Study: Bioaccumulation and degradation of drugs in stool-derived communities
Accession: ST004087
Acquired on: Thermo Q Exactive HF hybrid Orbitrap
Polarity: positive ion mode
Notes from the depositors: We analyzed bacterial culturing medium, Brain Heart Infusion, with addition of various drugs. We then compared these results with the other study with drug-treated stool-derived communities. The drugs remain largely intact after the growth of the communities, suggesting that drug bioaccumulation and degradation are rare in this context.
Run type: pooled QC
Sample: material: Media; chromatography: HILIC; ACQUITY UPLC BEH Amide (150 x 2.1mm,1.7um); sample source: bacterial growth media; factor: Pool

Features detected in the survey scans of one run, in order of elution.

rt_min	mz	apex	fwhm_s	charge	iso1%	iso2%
1.59	261.1446	5.5e5	6	-	-	-
1.59	224.9958	4.8e5	7	-	-	-
1.60	94.0655	4.1e6	4	1	6	-
1.60	237.1599	1.6e6	5	1	13	-
1.60	171.1493	9.3e5	83	-	-	-
1.60	380.1501	9.1e5	4	-	-	-
1.60	239.1756	6.2e5	13	-	-	-
1.60	228.1344	6.2e5	6	-	-	-
1.60	439.2555	5.4e5	6	-	-	-
1.60	204.0868	4.6e5	7	-	-	-
1.60	361.1736	3.9e5	2	-	-	-
1.60	148.0969	3.0e6	9	1	8	-
1.60	141.1023	2.7e6	6	-	-	-
1.60	211.1078	1.6e6	3	-	-	-
1.60	259.1442	8.1e5	11	-	-	-
1.60	417.0958	7.5e5	4	-	-	-
1.60	257.1284	7.5e5	8	-	-	-
1.60	373.2449	6.1e5	6	-	-	-
1.60	248.1129	4.7e5	9	-	-	-
1.60	316.1493	4.5e5	11	-	-	-
1.60	192.1497	4.0e5	4	-	-	-
1.60	98.0717	3.6e5	15	-	-	-
1.61	209.1286	9.0e5	7	-	-	-
1.61	232.1447	7.4e5	7	-	-	-
1.61	113.1076	6.8e5	8	-	-	-
1.61	215.9956	4.9e5	3	-	-	-
1.62	60.0450	3.1e6	16	-	-	-
1.62	140.0820	1.8e6	5	-	-	-
1.62	195.1493	1.3e6	7	-	-	-
1.62	623.3401	8.3e5	6	1	34	-
1.62	374.1746	6.2e5	9	-	-	-
1.62	117.0661	3.9e5	5	-	-	-
1.62	463.2416	1.7e6	3	1	25	-
1.62	119.0354	8.8e5	7	-	-	-
1.62	202.1227	7.6e5	83	-	-	-
1.62	288.1916	6.1e5	5	-	-	-
1.62	384.0855	4.8e5	7	-	-	-
1.62	185.0922	4.7e5	8	-	-	-
1.62	135.6184	4.6e5	4	-	-	-
1.63	338.0798	1.2e6	6	1	16	-
1.63	136.5074	5.2e5	5	-	-	-
1.63	84.3020	4.0e5	4	-	-	-
1.63	379.1066	3.9e5	7	-	-	-
1.64	277.0134	9.5e5	5	-	-	-
1.64	570.3136	8.2e5	5	1	40	-
1.64	343.0589	7.6e5	8	-	-	-
1.64	539.1803	7.3e5	4	-	-	-
1.64	350.1692	3.7e5	6	-	-	-
1.64	449.2759	3.5e5	5	-	-	-
1.64	360.2130	6.5e5	4	-	-	-
1.64	235.9867	5.6e5	5	-	-	-
1.64	103.0546	4.9e5	5	-	-	-
1.64	345.2135	3.9e5	6	-	-	-
1.65	222.1126	3.5e6	6	1	14	-
1.65	136.0570	1.9e6	3	-	-	-
1.65	136.0915	1.7e6	3	-	-	-
1.65	195.1129	1.5e6	4	1	12	-
1.65	165.1024	1.4e6	6	-	-	-
1.65	227.1503	1.3e6	6	-	-	-
1.65	212.1282	1.0e6	9	-	-	-
1.65	171.1129	8.6e5	6	-	-	-
1.65	507.2433	8.1e5	3	-	-	-
1.65	155.1179	7.1e5	6	-	-	-
1.65	340.1692	7.1e5	3	-	-	-
1.65	284.1606	6.7e5	6	-	-	-
1.65	364.2230	6.4e5	4	-	-	-
1.65	115.0869	5.8e5	5	-	-	-
1.65	376.1868	5.3e5	5	-	-	-
1.65	60.7829	5.0e5	6	-	-	-
1.65	287.0697	4.3e5	4	-	-	-
1.65	69.0453	4.2e5	3	-	-	-
1.65	60.7838	3.6e5	6	-	-	-
1.65	538.3236	3.5e5	4	-	-	-
1.65	96.0448	3.4e5	17	-	-	-
1.65	244.1183	3.3e5	7	-	-	-
1.66	354.1345	2.7e6	4	1	12	-
1.66	275.1602	5.4e5	6	-	-	-
1.66	482.1334	4.1e5	3	-	-	-
1.66	302.1712	3.3e5	10	-	-	-
1.66	146.0965	3.3e5	3	-	-	-
1.66	428.2144	1.1e6	3	1	29	-
1.66	271.1661	6.0e5	12	-	-	-
1.66	99.0556	5.2e5	4	-	-	-
1.66	265.1175	4.8e5	7	-	-	-
1.66	158.0926	4.8e5	4	-	-	-
1.66	536.3083	4.0e5	6	-	-	-
1.66	211.0901	3.5e5	5	-	-	-
1.67	97.0764	2.6e6	6	1	9	-
1.67	169.0609	2.6e6	4	-	-	-
1.67	229.1183	2.0e6	7	1	11	-
1.67	258.1350	1.0e6	2	-	-	-
1.67	217.1184	8.2e5	6	-	-	-
1.67	137.0382	7.0e5	4	-	-	-
1.67	541.1229	5.9e5	3	-	-	-
1.67	340.0228	5.6e5	3	-	-	-
1.67	267.1704	5.6e5	6	-	-	-
1.67	415.1975	4.6e5	5	-	-	-
1.67	216.1019	4.1e5	3	-	-	-
1.67	110.0604	3.6e5	10	-	-	-
1.67	188.1646	3.4e5	10	-	-	-
1.68	111.0556	2.7e6	16	1	9	-
1.68	155.0816	2.6e6	5	1	9	-
1.68	379.1726	2.5e6	2	1	18	-
1.68	192.1596	1.1e6	5	-	-	-
1.68	241.0618	1.1e6	2	-	-	-
1.68	264.1378	1.1e6	4	-	-	-
1.68	345.0019	1.1e6	4	-	-	-
1.68	213.1235	1.0e6	12	-	-	-
1.68	207.1058	7.6e5	5	-	-	-
1.68	281.0334	6.1e5	4	-	-	-
1.68	253.1550	5.7e5	3	-	-	-
1.68	189.1136	5.4e5	4	-	-	-
1.68	285.1439	5.1e5	6	-	-	-
1.68	457.2657	4.5e5	4	-	-	-
1.68	355.1184	4.1e5	2	-	-	-
1.68	381.0493	3.6e5	2	-	-	-
1.68	484.0766	3.3e5	2	-	-	-
1.68	159.0278	4.4e6	3	-	-	-
1.68	113.0348	2.0e6	3	-	-	-
1.68	295.0665	1.3e6	3	-	-	-
1.68	128.0820	1.0e6	4	-	-	-
1.68	225.1598	7.8e5	5	-	-	-
1.68	175.0018	6.3e5	3	-	-	-
1.68	279.1170	3.8e5	4	-	-	-
1.68	543.0655	3.8e5	2	-	-	-
1.68	95.0495	3.8e5	6	-	-	-
1.68	377.1003	3.6e5	2	-	-	-
1.69	273.0845	4.5e6	2	1	12	-
1.69	245.0769	9.0e5	4	-	-	-
1.69	486.1763	6.2e5	2	-	-	-
1.69	435.0351	4.8e5	2	-	-	-
1.69	322.1262	3.3e5	2	-	-	-
1.70	138.0430	2.8e6	4	-	-	-
1.70	120.0558	2.5e6	4	-	-	-
1.70	102.1029	2.5e6	4	-	-	-
1.70	118.1229	2.0e6	5	-	-	-
1.70	277.9972	8.0e5	4	-	-	-
1.70	149.0234	4.0e5	20	-	-	-
1.70	146.0713	2.6e6	4	-	-	-
1.70	278.1137	2.5e6	4	-	-	-
1.70	182.1038	1.4e6	3	-	-	-
1.70	236.9707	1.3e6	3	-	-	-
1.70	282.1548	8.6e5	3	-	-	-
1.70	170.0925	7.1e5	4	-	-	-
1.70	237.0969	5.1e5	3	-	-	-
1.70	259.0790	5.0e5	4	-	-	-
1.70	210.1350	4.8e5	3	-	-	-
1.70	302.1138	4.6e5	4	-	-	-
1.70	152.0707	3.7e5	4	-	-	-
1.70	168.0656	3.7e5	4	-	-	-
1.70	612.3507	3.4e5	4	-	-	-
1.71	60.0450	4.6e6	5	-	-	-
1.71	284.1395	1.8e6	5	-	-	-
1.71	144.0808	1.7e6	3	-	-	-
1.71	458.0619	1.2e6	2	-	-	-
1.71	211.1442	9.4e5	12	-	-	-
1.71	274.2743	7.3e5	9	-	-	-
1.71	290.1766	7.0e5	4	-	-	-
1.71	124.0758	6.1e5	5	-	-	-
1.71	566.0932	5.5e5	2	-	-	-
1.71	236.1506	4.4e5	2	-	-	-
1.71	195.0990	3.7e5	3	-	-	-
1.71	230.1289	3.7e5	3	-	-	-
1.72	254.1235	1.4e6	4	-	-	-
1.72	136.0758	1.0e6	5	-	-	-
1.72	163.0866	5.4e5	3	-	-	-
1.72	67.2762	5.2e5	5	-	-	-
1.72	161.1075	5.1e5	3	-	-	-
1.72	269.3384	4.7e5	2	-	-	-
1.72	163.0603	4.2e5	5	-	-	-
1.72	185.1285	3.9e5	4	-	-	-
1.72	113.0712	3.4e5	3	-	-	-
1.72	67.0253	5.0e6	5	-	-	-
1.72	183.0765	4.9e6	4	1	8	-
1.72	67.0264	3.4e6	5	-	-	-
1.72	368.0290	2.8e6	6	-	-	-
1.72	157.0778	7.9e5	6	-	-	-
1.72	319.1617	6.5e5	2	-	-	-
1.72	213.1348	5.9e5	5	-	-	-
1.72	350.1559	5.6e5	5	-	-	-
1.72	423.1910	4.7e5	3	-	-	-
1.72	521.1191	4.3e5	2	-	-	-
1.72	222.0851	4.3e5	2	-	-	-
1.72	87.0921	4.1e5	3	-	-	-
1.73	269.1014	4.9e6	4	-	-	-
1.73	110.0203	3.4e6	19	-	-	-
1.73	128.1072	2.7e6	4	-	-	-
1.73	363.0500	2.6e6	5	1	16	-
1.73	98.5124	2.5e6	16	-	-	-
1.73	589.1203	1.2e6	4	-	-	-
1.73	141.0006	8.5e5	44	-	-	-
1.73	382.1667	7.7e5	3	-	-	-
1.73	245.1284	7.7e5	3	-	-	-
1.73	370.0299	5.1e5	2	-	-	-
1.73	72.0419	4.2e5	3	-	-	-
1.73	78.2861	3.9e5	5	-	-	-
1.74	111.0555	2.1e6	5	-	-	-
1.74	160.1082	1.8e6	3	-	-	-
1.74	181.1337	1.1e6	7	-	-	-
1.74	144.1132	4.9e5	10	-	-	-
